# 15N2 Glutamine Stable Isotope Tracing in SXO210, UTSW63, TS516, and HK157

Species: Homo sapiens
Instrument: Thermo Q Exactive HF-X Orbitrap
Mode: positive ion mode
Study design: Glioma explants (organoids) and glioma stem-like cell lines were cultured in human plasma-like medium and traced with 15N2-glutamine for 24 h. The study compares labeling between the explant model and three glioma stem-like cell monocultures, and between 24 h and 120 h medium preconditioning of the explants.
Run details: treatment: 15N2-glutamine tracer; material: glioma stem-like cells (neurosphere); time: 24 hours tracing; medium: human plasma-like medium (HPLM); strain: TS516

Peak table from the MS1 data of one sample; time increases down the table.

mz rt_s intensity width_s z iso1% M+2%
461.362 66 3.2e5 7 - - -
730.569 66 3.1e5 6 - - -
815.691 66 2.9e5 3 - - -
800.648 66 2.7e5 7 - - -
766.572 66 2.6e5 5 - - -
549.428 66 2.4e5 10 - - -
760.199 66 2.1e5 11 - - -
149.096 66 2.0e5 5 - - -
904.691 66 1.9e5 8 - - -
170.117 66 1.9e5 6 - - -
773.586 66 1.7e5 7 - - -
764.519 66 1.6e5 13 - - -
481.870 66 1.6e5 7 - - -
778.535 66 1.6e5 10 - - -
1020.774 66 1.5e5 7 - - -
740.557 66 1.4e5 9 - - -
561.523 66 1.4e5 16 - - -
300.859 66 1.1e5 7 - - -
674.509 67 2.5e5 10 - - -
455.391 67 2.3e5 18 - - -
716.433 67 1.5e5 15 - - -
776.577 67 9.8e4 15 - - -
791.625 67 9.4e4 7 - - -
224.850 68 2.9e5 5 - - -
370.367 68 2.2e5 11 - - -
672.408 68 1.8e5 10 - - -
722.507 68 1.7e5 9 - - -
846.650 68 1.5e5 8 - - -
542.335 68 1.5e5 7 - - -
794.566 68 1.3e5 14 - - -
421.258 68 1.3e5 14 - - -
816.643 68 1.2e5 8 - - -
288.289 68 1.2e5 14 - - -
796.523 68 1.1e5 36 - - -
482.419 68 1.1e5 13 - - -
606.367 69 2.1e5 8 - - -
90.055 69 1.7e5 6 - - -
650.895 69 9.2e4 8 - - -
357.355 69 8.8e4 20 - - -
77.579 69 8.1e4 7 - - -
731.574 71 1.0e5 13 - - -
811.667 73 2.6e5 15 - - -
78.173 73 2.3e5 10 - - -
564.357 73 2.0e5 20 - - -
631.564 73 1.8e5 25 - - -
332.278 73 1.7e5 18 - - -
733.610 73 1.5e5 13 - - -
325.248 73 1.3e5 17 - - -
163.132 73 1.1e5 5 - - -
521.335 73 6.9e4 13 - - -
358.367 74 3.6e5 16 1 28 -
450.356 74 2.0e5 21 - - -
815.560 74 1.2e5 14 - - -
251.184 74 1.1e5 14 - - -
123.080 74 1.0e5 10 - - -
237.169 74 8.2e4 9 - - -
788.541 75 3.1e5 29 - - -
280.136 75 2.2e5 16 - - -
456.403 75 1.4e5 13 - - -
443.232 75 1.4e5 41 - - -
738.444 75 1.3e5 9 - - -
763.529 75 1.2e5 13 - - -
374.362 75 1.0e5 13 - - -
244.190 75 6.8e4 10 - - -
229.198 75 6.3e4 13 - - -
246.151 76 3.2e5 10 - - -
324.325 76 3.1e5 24 - - -
520.331 76 2.2e5 15 - - -
155.106 76 2.1e5 7 - - -
288.198 76 1.3e5 11 - - -
691.508 76 1.0e5 18 - - -
632.568 76 9.7e4 11 - - -
707.596 76 8.1e4 6 - - -
105.070 76 7.3e4 14 - - -
97.064 76 7.1e4 13 - - -
93.021 76 6.5e4 20 - - -
242.247 77 2.2e5 29 - - -
368.424 77 2.1e5 36 - - -
812.540 77 1.6e5 22 - - -
422.325 77 1.1e5 8 - - -
302.304 77 1.1e5 10 - - -
99.091 77 1.0e5 5 - - -
748.525 77 9.3e4 32 - - -
672.909 77 7.4e4 14 - - -
135.101 78 3.5e5 6 - - -
296.294 78 3.2e5 29 - - -
81.070 78 2.0e5 22 - - -
282.151 78 1.2e5 20 - - -
440.336 78 8.3e4 28 - - -
432.279 80 3.6e5 15 1 23 -
476.305 80 3.0e5 18 1 28 -
524.370 80 2.8e5 29 - - -
95.085 80 2.7e5 13 - - -
425.344 80 2.7e5 26 - - -
762.526 80 2.2e5 32 - - -
482.234 80 1.8e5 40 - - -
371.227 80 1.4e5 21 - - -
369.427 80 9.6e4 8 - - -
543.341 80 9.3e4 14 - - -
415.253 80 8.6e4 14 - - -
78.173 80 8.6e4 17 - - -
384.310 80 7.8e4 20 - - -
107.085 80 7.7e4 15 - - -
193.158 80 6.0e4 10 - - -
334.294 80 5.7e4 8 - - -
151.096 80 5.6e4 12 - - -
327.200 81 2.5e5 14 - - -
396.309 81 1.9e5 38 - - -
158.117 81 1.3e5 8 - - -
156.138 81 1.3e5 20 - - -
361.365 81 1.3e5 25 - - -
816.572 81 1.1e5 17 - - -
188.092 81 6.3e4 16 - - -
74.060 81 5.7e4 8 - - -
842.589 82 1.1e5 16 - - -
428.311 82 8.9e4 14 - - -
478.321 82 7.2e4 7 - - -
136.021 83 9.1e4 35 - - -
340.393 83 7.3e4 20 - - -
325.329 83 6.7e4 8 - - -
813.543 83 6.6e4 25 - - -
290.360 83 5.9e4 20 - - -
725.554 84 1.4e5 26 - - -
480.343 84 8.6e4 22 - - -
152.107 84 7.4e4 12 - - -
124.087 85 2.1e5 12 - - -
771.511 85 1.0e5 29 - - -
116.070 85 1.0e5 13 - - -
430.087 85 4.6e4 7 - - -
726.504 85 4.5e4 8 - - -
285.093 85 4.4e4 10 - - -
752.518 86 6.0e4 26 - - -
776.556 86 5.3e4 30 - - -
825.556 86 4.8e4 16 - - -
730.572 88 1.2e5 21 - - -
525.373 88 8.3e4 29 - - -
239.094 88 5.5e4 9 - - -
704.551 88 4.9e4 12 - - -
186.112 89 1.6e5 13 - - -
318.299 89 1.4e5 12 - - -
442.351 89 8.7e4 47 - - -
345.230 89 8.4e4 13 - - -
797.526 89 7.0e4 15 - - -
254.222 89 6.7e4 22 - - -
841.575 89 5.2e4 10 - - -
379.248 89 4.7e4 5 - - -
288.252 90 2.7e5 29 - - -
770.508 90 2.2e5 28 - - -
494.322 90 1.9e5 33 - - -
367.283 90 6.8e4 6 - - -
167.106 90 6.5e4 27 - - -
393.308 90 5.6e4 13 - - -
523.244 90 4.8e4 10 - - -
72.081 90 4.4e4 25 - - -
100.075 91 2.6e5 13 - - -
331.258 91 2.2e5 22 - - -
269.266 91 1.8e5 35 - - -
198.127 91 1.6e5 18 - - -
117.102 91 1.1e5 48 - - -
304.285 91 8.3e4 13 - - -
483.238 91 7.2e4 23 - - -
768.490 91 5.2e4 10 - - -
800.541 91 4.9e4 13 - - -
256.175 92 3.2e5 12 - - -
374.316 92 9.8e4 29 - - -
261.130 92 9.3e4 12 - - -
482.359 93 9.0e4 22 - - -
157.083 93 7.2e4 6 - - -
277.104 93 5.0e4 7 - - -
213.098 95 1.5e5 30 - - -
304.289 95 1.3e5 7 - - -
90.055 95 1.0e5 39 - - -
84.064 95 7.9e4 40 - - -
342.372 95 7.8e4 38 - - -
495.325 95 6.7e4 30 - - -
224.852 96 1.6e5 13 - - -
194.997 96 8.0e4 17 - - -
89.059 96 7.6e4 12 - - -
772.522 96 6.8e4 16 - - -
726.560 96 4.9e4 16 - - -
534.294 96 4.3e4 8 - - -
464.312 97 1.6e5 37 - - -
356.278 97 1.4e5 40 - - -
400.360 97 1.3e5 28 - - -
304.397 97 1.0e5 16 - - -
466.328 97 8.6e4 20 - - -
96.080 97 5.1e4 13 - - -
402.178 97 5.0e4 32 - - -
119.089 97 5.0e4 8 - - -
76.074 97 4.9e4 7 - - -
280.262 97 4.9e4 42 - - -
217.104 98 3.0e5 7 - - -
275.276 98 2.3e5 36 - - -
212.148 98 2.0e5 7 - - -
233.078 98 1.1e5 7 - - -
409.281 98 7.0e4 8 - - -
840.571 98 6.2e4 44 - - -
114.093 99 1.6e5 8 - - -
87.055 99 5.7e4 53 - - -
172.096 100 3.1e5 8 - - -
